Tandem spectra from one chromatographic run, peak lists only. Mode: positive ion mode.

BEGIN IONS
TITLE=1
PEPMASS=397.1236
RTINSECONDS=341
97.0481 8
105.0350 23
163.0788 10
231.0511 16
245.0751 100
246.0841 46
253.1508 11
395.2300 13
395.2669 9
397.1277 48
END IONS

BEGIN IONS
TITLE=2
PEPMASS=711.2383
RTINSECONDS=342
245.0785 89
246.0843 17
337.1029 90
338.0969 20
339.1143 15
365.1357 19
366.1104 16
366.1448 13
397.1233 100
398.1283 24
END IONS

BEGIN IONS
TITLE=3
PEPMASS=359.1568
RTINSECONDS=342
105.0272 6
149.0594 16
163.0122 6
163.0740 100
177.0891 10
179.0060 6
215.1347 7
357.1483 13
357.2342 8
359.1591 32
END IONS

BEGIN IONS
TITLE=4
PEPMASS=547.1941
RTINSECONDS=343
233.0784 20
234.0778 4
255.1958 4
337.1033 100
338.1098 20
545.3232 7
545.3685 7
END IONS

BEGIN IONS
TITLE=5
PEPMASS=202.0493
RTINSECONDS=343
99.1176 13
113.0942 8
127.1125 6
131.0772 16
137.1367 15
156.1026 12
175.0395 12
185.0731 14
202.0502 100
END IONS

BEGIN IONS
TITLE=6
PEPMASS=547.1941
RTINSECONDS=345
233.0782 17
261.1192 4
301.1185 3
337.0201 5
337.1022 100
338.1030 17
545.1702 4
545.3480 6
END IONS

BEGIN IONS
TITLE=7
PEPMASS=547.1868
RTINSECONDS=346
233.0758 29
241.0399 3
255.2291 3
261.1132 5
337.0159 3
337.1024 100
338.1118 23
339.1101 5
365.1066 3
545.3087 3
END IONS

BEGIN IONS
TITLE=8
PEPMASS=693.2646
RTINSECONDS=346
319.0690 14
337.1018 46
351.0838 19
351.1209 45
352.1084 22
365.1365 100
366.1205 29
367.1467 22
421.2047 13
691.3618 14
END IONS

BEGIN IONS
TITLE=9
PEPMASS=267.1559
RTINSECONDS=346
98.9869 6
105.0412 6
111.1184 7
135.0856 8
157.1042 6
215.0260 8
249.1566 7
251.1739 11
251.1977 11
267.1535 100
END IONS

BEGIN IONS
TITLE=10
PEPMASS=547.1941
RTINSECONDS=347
233.0773 13
234.0813 3
261.1083 4
337.0229 3
337.1032 100
338.1068 20
339.0966 4
545.3480 5
END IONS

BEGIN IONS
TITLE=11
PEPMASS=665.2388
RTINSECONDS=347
165.0925 4
337.1020 87
338.1076 18
349.2303 5
351.0455 6
351.1207 100
352.0806 4
352.1183 19
353.0830 5
663.3993 21
END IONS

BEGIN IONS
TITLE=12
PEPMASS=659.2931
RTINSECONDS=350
289.0936 3
337.1025 16
338.0999 5
345.1787 100
346.1844 15
END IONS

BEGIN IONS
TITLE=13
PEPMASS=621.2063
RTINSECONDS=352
226.9598 5
249.1291 6
307.2145 6
307.2326 8
337.0366 7
337.0991 100
338.0573 8
338.1081 24
347.1526 5
463.2256 5
END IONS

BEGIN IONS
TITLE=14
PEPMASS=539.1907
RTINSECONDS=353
118.0238 76
228.0258 73
233.0693 86
267.0787 77
295.2327 76
303.1158 65
337.0968 67
421.1776 75
521.3412 100
537.3037 74
END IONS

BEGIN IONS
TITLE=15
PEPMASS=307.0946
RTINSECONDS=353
91.0471 33
105.0309 38
129.0946 28
163.0755 38
205.1428 34
241.0763 27
291.1887 31
305.1676 30
305.2117 41
307.0903 100
END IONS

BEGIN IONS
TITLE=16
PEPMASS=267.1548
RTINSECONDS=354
112.1029 8
135.1263 7
147.0841 11
166.1307 9
179.1062 7
179.1386 8
181.1069 9
231.1842 7
249.1398 8
267.1576 100
END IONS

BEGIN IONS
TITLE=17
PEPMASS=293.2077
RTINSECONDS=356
95.0770 19
126.9786 12
135.0886 15
141.1241 14
169.1201 13
253.0265 11
275.1198 12
277.2087 22
291.2091 16
293.2049 100
END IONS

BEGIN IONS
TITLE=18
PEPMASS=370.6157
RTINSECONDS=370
101.0143 6
105.0340 93
106.0304 6
127.0701 5
149.0553 6
163.0275 6
163.0741 100
164.0599 12
164.0758 14
368.1343 7
END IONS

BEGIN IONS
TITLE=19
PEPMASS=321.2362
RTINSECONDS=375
125.0982 6
151.0900 4
263.2343 14
275.1715 4
294.2496 7
303.2265 7
304.2382 4
319.2234 5
319.2850 5
321.2360 100
END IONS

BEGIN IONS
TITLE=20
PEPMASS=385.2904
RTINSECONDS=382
87.0253 4
95.0878 5
109.0921 4
149.0643 5
163.0768 5
175.1484 5
351.2742 5
367.1779 4
367.3359 9
385.2851 100
END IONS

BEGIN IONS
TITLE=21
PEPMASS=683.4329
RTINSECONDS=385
177.1125 4
337.0725 5
337.1005 14
338.1065 11
341.2015 4
341.2626 5
365.1381 22
366.1365 33
367.1395 8
683.4303 100
END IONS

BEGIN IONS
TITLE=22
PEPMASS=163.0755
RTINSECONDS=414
105.0330 51
163.0725 100
END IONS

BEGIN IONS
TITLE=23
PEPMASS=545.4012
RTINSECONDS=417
207.0954 2
211.1195 3
233.0688 3
234.0790 3
235.1249 3
337.0959 15
542.4321 3
543.3216 4
543.3502 4
545.3990 100
END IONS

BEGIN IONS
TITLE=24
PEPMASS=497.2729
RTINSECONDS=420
103.0404 38
127.0997 37
203.1769 42
227.1253 45
261.0915 74
321.2400 39
452.1484 38
479.3925 56
480.4037 100
495.3385 49
END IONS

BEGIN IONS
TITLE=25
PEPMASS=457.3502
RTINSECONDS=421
125.0969 3
178.9759 3
179.0800 2
197.0146 3
239.1482 3
261.0981 3
423.3335 3
438.3598 3
455.3352 4
457.3438 100
END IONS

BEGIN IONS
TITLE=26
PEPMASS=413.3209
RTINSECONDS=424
130.0455 3
133.1030 4
149.0629 3
171.0016 3
171.1145 4
189.1143 4
395.3724 4
411.3275 11
411.3592 21
413.3192 100
END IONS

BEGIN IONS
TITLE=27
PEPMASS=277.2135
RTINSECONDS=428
175.1147 100
207.1319 82
237.1820 52
275.2569 74
275.2794 88
END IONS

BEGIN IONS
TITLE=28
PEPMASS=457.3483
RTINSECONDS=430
97.1030 5
123.1191 7
253.0493 5
325.2888 10
327.1470 7
367.2717 5
439.3353 8
455.3070 5
455.3547 9
457.3485 100
END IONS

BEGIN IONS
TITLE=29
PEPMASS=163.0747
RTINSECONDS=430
105.0350 70
163.0747 100
END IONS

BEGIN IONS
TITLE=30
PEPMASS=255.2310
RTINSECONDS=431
97.0916 41
113.1260 45
122.1014 44
125.1015 46
135.1204 40
163.0722 61
181.1596 44
219.1754 45
219.2088 100
237.2260 62
END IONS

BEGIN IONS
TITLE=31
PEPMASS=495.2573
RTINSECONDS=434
159.1187 10
191.1780 10
201.1579 10
252.1349 9
413.3314 10
439.1981 23
479.3582 9
493.2888 36
493.3326 81
495.2537 100
END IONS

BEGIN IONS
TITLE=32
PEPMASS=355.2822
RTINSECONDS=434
81.0712 11
159.1075 13
171.1106 10
265.2461 12
313.2763 9
315.1601 10
331.3082 34
332.3131 11
350.3066 11
355.2796 100
END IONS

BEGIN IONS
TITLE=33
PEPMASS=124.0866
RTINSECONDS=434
90.9436 7
124.0870 100
END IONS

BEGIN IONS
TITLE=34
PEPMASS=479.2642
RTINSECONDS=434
164.0846 7
199.0940 12
207.0674 7
367.1323 8
432.2547 7
476.3185 9
477.2505 8
477.2759 8
477.3263 20
479.2590 100
END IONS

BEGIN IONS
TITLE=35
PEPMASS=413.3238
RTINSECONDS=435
97.0657 5
143.0654 4
173.1314 7
252.1750 4
267.1254 5
281.2424 5
395.3523 13
396.3705 7
411.3057 17
413.3222 100
END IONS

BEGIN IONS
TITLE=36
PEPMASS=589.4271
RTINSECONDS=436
95.0889 2
191.1769 2
277.2223 2
393.3414 2
411.3021 2
411.3737 6
412.3459 2
587.2673 3
587.3023 2
589.4271 100
END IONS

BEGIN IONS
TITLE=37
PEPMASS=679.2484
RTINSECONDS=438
337.1058 55
338.1077 5
365.1350 100
366.1380 25
514.4076 8
515.4124 4
677.2507 4
677.4107 4
677.4536 4
END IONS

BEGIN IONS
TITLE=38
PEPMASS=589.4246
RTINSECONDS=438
219.0965 13
233.0507 12
261.0967 14
317.1663 16
411.3447 40
411.3686 28
569.3937 14
587.2828 33
587.3616 14
589.4240 100
END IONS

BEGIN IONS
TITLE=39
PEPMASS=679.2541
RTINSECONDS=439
337.1034 52
338.1097 11
365.1329 100
366.1377 35
367.1398 6
677.2435 6
677.4268 3
END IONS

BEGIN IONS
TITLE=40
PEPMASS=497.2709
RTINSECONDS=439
261.1081 11
295.2267 8
365.1962 9
385.1285 9
441.2056 7
479.3352 9
479.3922 28
495.1813 7
495.2529 42
497.2679 100
END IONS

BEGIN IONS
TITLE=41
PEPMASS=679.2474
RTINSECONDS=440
337.0167 3
337.1004 42
338.1028 10
339.1072 4
365.1356 100
366.1359 20
367.1451 10
677.2493 7
677.3906 4
677.4787 5
END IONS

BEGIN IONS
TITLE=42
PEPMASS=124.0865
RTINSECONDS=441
123.0742 20
123.0919 14
124.0895 100
END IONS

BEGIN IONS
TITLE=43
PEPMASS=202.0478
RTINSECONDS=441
103.0734 19
121.1027 18
156.9851 14
202.0497 100
END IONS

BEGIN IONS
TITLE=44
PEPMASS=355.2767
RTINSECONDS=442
93.0621 58
118.0852 100
141.0956 62
145.1035 54
268.9755 53
315.2897 54
319.1573 56
338.2840 61
353.2692 71
353.2924 54
END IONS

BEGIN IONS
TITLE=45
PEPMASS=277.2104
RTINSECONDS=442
93.0722 100
125.1335 96
173.1311 54
187.1422 54
203.1778 59
223.1416 75
234.0665 79
241.1337 79
END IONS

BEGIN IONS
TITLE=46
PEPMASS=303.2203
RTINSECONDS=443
89.0276 25
107.0706 100
113.1350 12
145.0834 53
179.0822 8
201.1340 13
241.2504 14
249.1625 9
250.1720 11
284.1853 8
END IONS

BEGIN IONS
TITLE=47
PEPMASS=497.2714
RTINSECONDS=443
183.1789 6
261.1040 5
277.2105 10
295.2026 8
295.2242 8
385.1220 9
385.1533 8
441.2169 11
495.2441 8
497.2660 100
END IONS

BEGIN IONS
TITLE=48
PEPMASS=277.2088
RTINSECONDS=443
89.0644 11
103.0343 4
107.0668 16
191.0552 14
204.0929 14
218.0744 14
233.1368 10
249.2188 9
277.2092 100
END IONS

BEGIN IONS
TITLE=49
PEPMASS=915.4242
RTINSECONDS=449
259.0319 8
315.0940 12
499.2469 5
527.2414 6
545.2552 5
601.3107 100
602.2629 9
602.3103 28
603.2712 4
603.3221 10
END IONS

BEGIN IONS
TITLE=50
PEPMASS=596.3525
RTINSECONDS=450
180.9901 60
219.0087 20
234.9904 34
244.9804 20
262.9936 100
283.1439 23
293.1217 18
505.2434 26
579.3220 83
580.3400 20
END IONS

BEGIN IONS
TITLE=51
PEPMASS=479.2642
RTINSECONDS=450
111.0788 4
125.0982 3
184.1857 3
202.1035 3
367.1375 3
367.1610 4
423.1916 8
435.3313 4
477.3303 4
479.2614 100
END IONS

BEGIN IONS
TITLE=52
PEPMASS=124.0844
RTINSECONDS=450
96.9946 14
124.0857 100
END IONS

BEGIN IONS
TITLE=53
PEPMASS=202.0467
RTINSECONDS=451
147.1149 18
202.0455 100
END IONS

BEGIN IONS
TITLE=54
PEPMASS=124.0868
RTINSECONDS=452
123.0880 5
124.0305 14
124.0893 100
END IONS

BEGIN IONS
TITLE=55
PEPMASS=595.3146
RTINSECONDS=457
155.0686 44
180.9888 100
262.9990 80
278.9965 58
293.1175 65
353.0705 49
409.1217 46
465.1977 64
521.2410 47
522.2250 49
END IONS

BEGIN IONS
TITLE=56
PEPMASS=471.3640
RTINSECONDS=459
97.1051 3
176.0880 3
233.0709 4
307.1712 3
393.3397 4
453.3445 8
454.3444 5
469.3147 3
469.3457 5
471.3594 100
END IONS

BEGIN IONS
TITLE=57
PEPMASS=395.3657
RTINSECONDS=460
83.0817 16
85.0854 16
86.0964 18
132.1022 16
157.0851 15
221.1909 15
275.2630 20
379.3290 19
393.2621 19
395.3698 100
END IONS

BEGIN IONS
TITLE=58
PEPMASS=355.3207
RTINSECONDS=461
95.0188 70
174.1341 74
192.1742 75
209.1921 66
211.1054 80
235.1932 69
309.3481 70
321.2958 72
331.2980 100
339.2933 90
END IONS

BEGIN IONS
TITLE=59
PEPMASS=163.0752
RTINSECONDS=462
105.0367 92
146.0391 19
163.0777 100
END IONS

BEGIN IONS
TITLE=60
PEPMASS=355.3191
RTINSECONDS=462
99.0621 40
179.1049 42
189.1134 56
207.1914 50
231.2122 43
281.1398 42
295.0770 42
331.3033 100
337.3135 47
353.2571 51
END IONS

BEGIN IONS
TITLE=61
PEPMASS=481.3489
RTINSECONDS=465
161.1203 3
180.9839 3
191.1006 3
219.0092 3
222.0930 3
254.2227 4
279.1563 3
443.3073 3
479.3430 10
481.3488 100
END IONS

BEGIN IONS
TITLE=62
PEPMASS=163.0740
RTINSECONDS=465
105.0290 32
107.0887 13
163.0715 100
END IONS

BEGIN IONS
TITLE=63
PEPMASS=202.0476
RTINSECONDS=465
96.3049 5
202.0495 100
END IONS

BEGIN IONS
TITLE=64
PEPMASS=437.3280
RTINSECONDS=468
175.1262 70
187.1503 78
201.1574 66
203.1347 68
216.1702 70
233.1541 60
235.1731 64
246.1237 71
399.3239 100
435.3113 64
END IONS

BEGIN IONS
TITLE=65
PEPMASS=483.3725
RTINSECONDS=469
167.0586 18
174.1071 21
217.1906 18
239.2399 21
243.1317 18
257.2223 20
465.3795 37
481.1104 25
481.2873 45
481.3412 100
END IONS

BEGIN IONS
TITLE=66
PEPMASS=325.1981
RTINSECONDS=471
111.1174 3
151.1428 2
158.1282 3
165.1701 2
179.0769 4
216.2432 3
265.1388 5
283.2533 5
285.2702 3
325.1964 100
END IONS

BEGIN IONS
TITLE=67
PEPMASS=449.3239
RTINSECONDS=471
91.0472 53
124.0828 50
228.1567 50
263.2386 100
275.1843 48
303.1304 47
303.1995 50
303.2422 48
304.1776 45
447.3253 58
END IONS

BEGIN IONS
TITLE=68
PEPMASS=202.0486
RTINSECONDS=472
182.0106 15
202.0501 100
END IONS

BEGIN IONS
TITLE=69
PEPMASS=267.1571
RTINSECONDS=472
98.9740 55
223.0820 57
223.2011 68
228.2043 20
233.1921 100
251.1863 72
251.2426 22
264.9723 61
END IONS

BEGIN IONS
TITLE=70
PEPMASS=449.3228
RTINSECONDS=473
152.1519 70
179.1050 65
193.1015 77
205.0822 87
241.1709 100
303.2290 81
403.2055 70
447.2229 73
447.3172 80
447.3663 67
END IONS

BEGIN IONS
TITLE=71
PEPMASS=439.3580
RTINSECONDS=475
159.1046 65
165.1254 45
217.1960 78
233.1563 100
235.1552 61
237.0422 43
237.1561 44
340.2715 55
421.3583 53
437.3378 47
END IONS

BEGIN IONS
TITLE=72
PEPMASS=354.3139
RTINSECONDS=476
109.0641 64
120.0639 100
142.1447 64
195.1725 65
313.1919 74
313.2969 69
319.1553 88
331.2947 93
352.3172 100
354.3104 81
END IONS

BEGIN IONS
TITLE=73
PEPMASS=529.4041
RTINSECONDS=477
175.1435 9
187.1460 11
188.1462 12
241.0777 10
269.2059 12
325.1311 9
468.3522 9
527.3376 12
527.4050 12
529.4038 100
END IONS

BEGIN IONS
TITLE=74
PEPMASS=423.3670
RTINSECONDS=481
95.0792 45
145.1044 50
179.1543 63
180.9874 50
201.1661 59
207.1726 48
219.2110 53
243.2107 100
255.0480 68
349.1773 52
END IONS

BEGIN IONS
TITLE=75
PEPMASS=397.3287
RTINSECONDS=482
95.0816 8
109.0914 6
124.1237 7
152.1374 6
215.1756 6
223.0619 7
255.2128 7
381.3106 7
395.3570 19
397.3257 100
END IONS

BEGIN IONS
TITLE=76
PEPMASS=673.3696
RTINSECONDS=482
175.1277 10
215.1469 11
305.0684 10
407.2012 33
484.3605 10
509.2856 14
543.2512 16
670.4003 10
671.4405 10
673.3667 100
END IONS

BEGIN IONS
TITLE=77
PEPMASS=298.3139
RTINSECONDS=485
85.9792 4
166.1654 7
172.1763 12
183.1319 9
195.1424 6
261.2146 11
281.2770 11
298.3157 100
END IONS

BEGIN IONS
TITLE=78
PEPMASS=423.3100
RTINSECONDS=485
123.0776 11
123.1156 9
180.9899 24
203.1799 8
239.1299 9
281.1927 8
305.2141 8
408.3736 9
421.3232 16
423.3105 100
END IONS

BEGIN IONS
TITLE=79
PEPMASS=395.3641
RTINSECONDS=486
103.0381 17
109.1016 15
133.0976 16
134.1067 29
157.1034 16
159.1091 32
199.1494 15
261.2044 16
309.2468 17
395.3614 100
END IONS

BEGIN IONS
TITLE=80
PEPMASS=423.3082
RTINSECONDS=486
123.0413 7
137.1269 8
175.1190 10
180.9876 12
247.2412 8
274.2243 7
311.0883 7
421.3177 9
421.3573 13
423.3123 100
END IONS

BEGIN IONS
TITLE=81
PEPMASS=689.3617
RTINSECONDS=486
117.0777 14
117.0924 25
197.0020 18
197.1055 18
233.1740 26
273.1833 22
497.2344 15
497.2685 19
506.3540 17
689.3659 100
END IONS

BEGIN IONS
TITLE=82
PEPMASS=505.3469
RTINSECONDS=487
143.1080 6
195.1364 6
221.1917 6
249.1143 7
449.3022 6
463.3520 15
464.3575 12
503.3017 6
503.4053 7
505.3485 100
END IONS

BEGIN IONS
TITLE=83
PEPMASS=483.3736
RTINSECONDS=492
95.0827 32
103.0661 42
109.0846 32
173.0999 37
297.2875 35
303.2660 34
409.3175 47
441.3411 75
465.3342 34
481.3424 100
END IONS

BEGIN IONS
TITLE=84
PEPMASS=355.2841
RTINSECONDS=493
77.0046 98
165.1672 81
222.0414 72
246.2217 81
303.2068 74
331.3000 100
332.3024 61
335.3184 61
349.3048 54
353.2062 67
END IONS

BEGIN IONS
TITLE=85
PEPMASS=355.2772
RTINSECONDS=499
111.1193 22
128.1027 23
199.1837 19
227.1190 18
240.0637 10
299.2612 24
337.3643 20
353.2812 14
353.3604 60
355.2734 100
END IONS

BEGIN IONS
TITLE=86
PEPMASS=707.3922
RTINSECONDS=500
115.0769 14
117.0912 14
175.1352 21
233.1768 20
291.2022 11
365.1385 8
651.3513 8
705.3768 10
705.4643 7
707.3973 100
END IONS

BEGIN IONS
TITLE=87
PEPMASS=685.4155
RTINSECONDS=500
167.0683 24
249.0060 54
250.0089 26
295.0056 54
313.0198 62
369.0725 40
407.3589 24
425.1363 36
481.2086 100
683.5031 24
END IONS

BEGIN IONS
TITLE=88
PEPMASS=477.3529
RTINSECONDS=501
109.0602 13
125.0947 8
182.1284 8
253.1460 7
277.2249 8
283.1823 8
437.3109 6
455.3583 7
475.3897 14
477.3510 100
END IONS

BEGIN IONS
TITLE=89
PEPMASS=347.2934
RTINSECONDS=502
129.0685 3
145.0981 20
213.1565 14
221.1194 10
229.2033 11
233.1787 5
253.2376 5
331.2898 7
347.2890 100
END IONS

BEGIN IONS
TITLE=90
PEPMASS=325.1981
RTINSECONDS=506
86.0974 10
136.9977 3
209.1478 10
241.1818 6
277.2134 6
309.2453 6
323.1869 6
323.2545 8
323.3260 13
325.1960 100
END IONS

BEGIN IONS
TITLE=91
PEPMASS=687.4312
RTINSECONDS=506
205.0124 30
225.0299 31
249.0019 32
269.0219 32
297.0208 100
315.0368 86
425.1391 35
427.1537 43
483.2123 75
613.3542 68
END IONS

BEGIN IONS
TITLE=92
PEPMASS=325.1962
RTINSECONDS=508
127.9779 3
213.0359 9
237.2533 2
284.2773 5
325.1954 100
END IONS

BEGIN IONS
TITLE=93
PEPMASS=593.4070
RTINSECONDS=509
163.1563 14
183.1257 17
257.2205 20
277.1460 15
393.2359 14
405.3482 50
427.3058 15
449.2863 27
591.3729 17
593.3983 100
END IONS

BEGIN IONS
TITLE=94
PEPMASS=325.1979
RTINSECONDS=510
269.1078 7
269.1360 7
323.1691 5
323.3181 4
325.1968 100
END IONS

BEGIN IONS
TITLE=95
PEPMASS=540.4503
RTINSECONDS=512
148.0999 12
149.1199 14
174.0979 16
174.1178 18
233.2254 11
239.0992 14
256.2499 28
299.3026 13
324.2176 14
540.4575 100
END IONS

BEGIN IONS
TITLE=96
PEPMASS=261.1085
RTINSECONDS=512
205.0585 3
227.1841 3
236.1163 1
259.0931 2
259.1137 3
259.1411 3
261.1101 100
END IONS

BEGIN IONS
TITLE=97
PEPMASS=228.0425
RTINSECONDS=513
95.0162 19
109.1028 54
111.0807 39
114.0209 78
150.1024 48
151.1053 100
169.1199 52
173.1447 55
209.1548 39
END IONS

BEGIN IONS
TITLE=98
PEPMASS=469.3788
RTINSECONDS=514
98.1081 21
111.0382 17
122.8665 17
230.1603 19
246.1569 28
252.2574 17
282.2187 19
379.2532 17
467.3443 40
469.3851 100
END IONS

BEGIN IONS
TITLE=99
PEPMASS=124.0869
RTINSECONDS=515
123.0775 11
123.0947 6
124.0542 16
124.0862 100
END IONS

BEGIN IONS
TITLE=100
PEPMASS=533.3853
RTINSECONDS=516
146.0762 16
159.1180 17
233.0779 15
235.1327 15
245.1944 15
324.1484 17
473.2990 15
530.3833 20
531.3886 27
533.3860 100
END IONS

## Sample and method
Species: Homo sapiens
Instrument: maXis
Method: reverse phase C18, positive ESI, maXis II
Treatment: decomposition of donor body outdoors
Clinical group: deceased
Material: skin swab
Extract: 80% methanol
Dataset: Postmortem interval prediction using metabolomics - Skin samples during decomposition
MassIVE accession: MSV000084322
